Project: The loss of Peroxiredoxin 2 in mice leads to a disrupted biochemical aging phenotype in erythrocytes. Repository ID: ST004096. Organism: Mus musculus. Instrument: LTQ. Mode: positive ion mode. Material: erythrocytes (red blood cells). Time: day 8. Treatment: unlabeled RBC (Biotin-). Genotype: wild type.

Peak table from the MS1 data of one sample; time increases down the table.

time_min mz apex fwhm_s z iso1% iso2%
0.64 832.3 2.1e4 2 - - -
0.64 610.4 2.1e4 3 - - -
0.64 612.6 2.0e4 2 - - -
0.64 818.4 1.9e4 4 - - -
0.64 802.5 1.9e4 4 - - -
0.64 830.2 1.9e4 2 - - -
0.64 816.4 1.8e4 3 1 83 -
0.64 638.6 1.7e4 1 - - -
0.64 655.4 1.6e4 3 - - -
0.64 756.5 1.6e4 2 - - -
0.64 892.6 1.6e4 2 - - -
0.64 694.3 1.5e4 2 - - -
0.64 600.7 1.5e4 4 - - -
0.64 874.5 1.4e4 3 - - -
0.64 654.4 1.4e4 2 - - -
0.64 346.7 1.4e4 3 - - -
0.64 588.6 1.3e4 3 - - -
0.64 639.5 1.3e4 3 - - -
0.64 910.0 1.3e4 2 - - -
0.64 629.4 1.3e4 2 - - -
0.64 820.5 1.3e4 4 - - -
0.64 691.4 1.3e4 2 - - -
0.64 791.4 1.3e4 3 - - -
0.64 672.5 1.2e4 3 - - -
0.64 690.4 1.2e4 3 - - -
0.64 448.8 1.1e4 2 - - -
0.64 640.6 9.7e3 1 - - -
0.64 849.6 9.7e3 3 - - -
0.64 808.7 9.4e3 3 - - -
0.64 751.5 9.3e3 4 - - -
0.64 555.6 8.9e3 2 - - -
0.64 857.7 8.6e3 1 - - -
0.64 572.7 7.9e3 3 - - -
0.64 605.2 7.8e3 3 - - -
0.65 213.1 4.5e4 1 - - -
0.65 433.2 3.5e4 4 - - -
0.65 661.9 3.1e4 2 - - -
0.65 652.5 2.8e4 2 - - -
0.65 500.7 2.6e4 2 - - -
0.65 688.4 2.2e4 1 1 55 -
